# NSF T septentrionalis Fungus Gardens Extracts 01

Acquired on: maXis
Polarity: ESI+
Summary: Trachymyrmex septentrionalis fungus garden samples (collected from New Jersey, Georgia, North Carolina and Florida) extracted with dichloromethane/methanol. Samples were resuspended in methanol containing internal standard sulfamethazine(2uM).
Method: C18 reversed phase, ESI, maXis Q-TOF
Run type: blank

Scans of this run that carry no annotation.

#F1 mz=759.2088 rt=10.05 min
223.064 [23] 225.043 [52] 239.093 [24] 281.050 [48] 285.008 [36] 299.062 [100] 300.065 [19] 341.016 [46] 344.984 [18] 355.069 [92] 356.075 [26] 359.027 [62] 415.037 [37] 429.095 [26]

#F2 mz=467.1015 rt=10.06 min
225.047 [6] 227.046 [8] 230.018 [6] 326.986 [6] 342.999 [6] 343.026 [11] 344.992 [7] 345.017 [7] 359.036 [12] 360.029 [11] 361.031 [20] 362.022 [7] 363.027 [8] 467.101 [100]

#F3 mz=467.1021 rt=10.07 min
219.109 [5] 224.065 [5] 225.042 [16] 226.045 [9] 227.027 [6] 303.069 [6] 343.013 [12] 346.016 [5] 359.028 [14] 361.024 [12] 362.022 [25] 363.019 [6] 465.394 [5] 467.101 [100]

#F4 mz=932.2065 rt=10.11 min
223.062 [45] 225.057 [23] 298.083 [17] 299.058 [24] 301.064 [17] 355.066 [50] 356.070 [32] 357.068 [24] 358.065 [17] 374.083 [17] 429.082 [19] 431.082 [44] 432.085 [26] 932.212 [100]

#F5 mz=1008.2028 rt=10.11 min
224.060 [20] 225.114 [16] 301.054 [22] 355.064 [15] 357.070 [18] 359.047 [36] 360.026 [16] 361.023 [23] 372.106 [14] 417.033 [21] 418.996 [22] 429.089 [14] 489.060 [15] 1008.199 [100]

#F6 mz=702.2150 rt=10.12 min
209.191 [18] 299.057 [42] 341.030 [14] 355.070 [100] 356.069 [41] 359.025 [31] 373.085 [16] 413.288 [17] 427.320 [19] 429.091 [19] 603.526 [15] 682.608 [16] 698.454 [18] 699.669 [17]

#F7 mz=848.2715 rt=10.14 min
285.010 [14] 286.013 [17] 299.057 [15] 303.019 [13] 355.070 [100] 356.073 [14] 357.062 [19] 359.030 [31] 360.029 [14] 361.021 [15] 371.097 [24] 429.088 [23] 430.092 [16] 808.004 [21]

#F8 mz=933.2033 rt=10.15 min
299.062 [12] 300.061 [7] 301.058 [11] 355.071 [20] 356.071 [25] 357.068 [33] 358.063 [12] 359.034 [7] 361.027 [10] 429.083 [9] 430.091 [11] 431.092 [14] 931.206 [100] 933.204 [82]

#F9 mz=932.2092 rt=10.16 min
299.062 [25] 355.074 [28] 356.071 [54] 357.065 [27] 358.071 [17] 359.024 [14] 360.027 [15] 361.032 [27] 362.023 [17] 429.090 [19] 430.083 [22] 431.085 [34] 432.081 [17] 932.204 [100]

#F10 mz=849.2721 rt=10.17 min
225.042 [12] 285.009 [18] 299.059 [49] 341.014 [32] 355.070 [100] 356.071 [43] 359.031 [41] 360.029 [17] 371.104 [26] 372.102 [18] 431.089 [21] 447.112 [12] 808.002 [34] 809.016 [12]

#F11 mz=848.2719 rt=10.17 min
223.065 [15] 225.041 [19] 281.053 [14] 285.008 [15] 299.059 [23] 341.015 [13] 355.068 [100] 356.072 [26] 357.076 [18] 359.033 [33] 371.103 [25] 373.081 [15] 429.092 [23] 807.999 [23]

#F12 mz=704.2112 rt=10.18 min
223.059 [26] 224.058 [11] 225.041 [18] 227.022 [18] 281.051 [16] 285.010 [19] 299.065 [46] 300.065 [13] 341.028 [30] 355.069 [100] 356.068 [28] 357.066 [34] 359.027 [18] 429.082 [12]

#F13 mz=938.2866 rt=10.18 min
237.078 [74] 239.094 [25] 281.055 [26] 285.006 [34] 299.064 [85] 355.072 [100] 357.072 [41] 359.026 [61] 360.034 [36] 361.033 [24] 371.103 [25] 372.102 [33] 429.092 [50] 430.095 [34]

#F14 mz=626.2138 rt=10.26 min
223.064 [62] 225.042 [40] 266.998 [17] 281.049 [20] 285.009 [41] 299.062 [51] 300.065 [21] 301.058 [19] 303.018 [16] 341.015 [17] 355.069 [100] 356.073 [25] 357.073 [19] 359.023 [37]

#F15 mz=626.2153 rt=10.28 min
223.064 [35] 225.043 [31] 266.997 [14] 281.050 [17] 285.009 [38] 299.062 [66] 300.062 [18] 301.059 [10] 341.015 [21] 355.070 [100] 356.068 [32] 357.069 [14] 359.028 [32] 360.030 [13]

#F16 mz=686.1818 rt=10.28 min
223.063 [64] 225.042 [41] 226.043 [11] 227.039 [13] 281.051 [21] 285.011 [27] 297.080 [15] 299.062 [100] 300.062 [30] 301.061 [13] 355.069 [93] 356.071 [26] 357.070 [20] 359.025 [24]

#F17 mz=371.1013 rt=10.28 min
202.865 [12] 250.985 [15] 265.022 [14] 267.000 [20] 268.001 [18] 268.982 [12] 285.011 [100] 286.014 [19] 287.003 [13] 300.061 [19] 303.014 [24] 303.060 [15] 324.327 [18] 338.183 [18]

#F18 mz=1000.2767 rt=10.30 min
281.048 [14] 285.007 [15] 297.081 [10] 299.062 [37] 355.070 [100] 356.070 [34] 357.073 [18] 359.034 [28] 360.027 [24] 371.101 [29] 372.101 [10] 429.090 [23] 430.089 [15] 445.120 [15]

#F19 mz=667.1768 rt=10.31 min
221.084 [8] 225.040 [15] 267.004 [11] 281.050 [11] 285.009 [31] 299.065 [13] 341.019 [27] 342.025 [13] 343.008 [9] 355.068 [21] 359.026 [100] 360.029 [44] 361.028 [13] 429.085 [17]

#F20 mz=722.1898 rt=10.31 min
237.078 [68] 238.080 [37] 239.081 [39] 299.064 [32] 301.061 [28] 355.071 [50] 356.068 [40] 357.069 [100] 358.067 [48] 359.030 [33] 361.028 [51] 362.025 [27] 432.085 [30] 722.187 [72]

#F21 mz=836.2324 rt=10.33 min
239.100 [15] 285.011 [17] 299.061 [15] 300.062 [20] 305.860 [13] 355.068 [100] 356.070 [41] 357.078 [25] 359.031 [52] 373.081 [13] 429.090 [23] 475.005 [17] 756.694 [14] 823.573 [16]

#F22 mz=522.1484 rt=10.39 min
219.069 [13] 225.046 [28] 281.052 [23] 284.040 [17] 299.061 [100] 300.065 [24] 320.219 [17] 325.983 [17] 326.965 [24] 344.975 [21] 345.984 [19] 359.023 [37] 360.026 [17] 415.034 [21]

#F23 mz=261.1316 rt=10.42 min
184.109 [12] 192.869 [6] 204.113 [9] 210.889 [6] 211.894 [11] 217.053 [12] 230.084 [8] 231.905 [9] 243.158 [13] 261.131 [100]

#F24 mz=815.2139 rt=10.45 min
221.085 [38] 225.043 [23] 239.094 [45] 281.049 [14] 285.011 [30] 299.061 [96] 300.062 [16] 341.024 [15] 344.973 [15] 355.070 [100] 356.072 [48] 357.067 [40] 359.029 [29] 415.034 [35]

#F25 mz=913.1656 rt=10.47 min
223.070 [12] 355.077 [19] 356.067 [15] 357.090 [9] 391.178 [8] 475.008 [8] 476.997 [11] 554.005 [10] 617.521 [11] 855.213 [100] 856.212 [59] 857.201 [52] 858.203 [29] 859.202 [13]

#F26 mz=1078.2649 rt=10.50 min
223.065 [62] 297.078 [38] 355.072 [94] 357.059 [30] 359.030 [100] 371.116 [38] 372.110 [27] 415.030 [79] 417.038 [34] 429.087 [61] 430.088 [31] 431.068 [29] 445.127 [51] 564.069 [32]

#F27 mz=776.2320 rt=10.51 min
223.065 [18] 225.041 [26] 285.008 [22] 299.060 [42] 300.061 [29] 303.028 [17] 344.987 [20] 355.071 [100] 356.070 [25] 357.065 [23] 359.030 [18] 371.107 [16] 415.038 [17] 430.089 [17]

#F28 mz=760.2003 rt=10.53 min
205.041 [25] 299.060 [26] 342.012 [11] 355.072 [100] 357.064 [36] 361.029 [13] 387.234 [11] 429.083 [22] 429.122 [11] 430.079 [12] 562.505 [15] 575.512 [12] 633.412 [15] 734.535 [18]

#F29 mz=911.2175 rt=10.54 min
225.055 [25] 239.094 [30] 299.060 [27] 355.065 [100] 356.068 [55] 359.026 [46] 373.101 [22] 415.038 [81] 418.997 [31] 429.086 [52] 475.006 [27] 638.107 [23] 856.200 [20] 877.715 [20]

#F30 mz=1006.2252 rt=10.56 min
225.050 [18] 297.075 [17] 355.072 [100] 356.072 [65] 357.069 [39] 358.065 [20] 359.032 [19] 371.101 [22] 373.098 [37] 374.085 [19] 429.091 [34] 430.088 [53] 431.090 [26] 1006.219 [85]
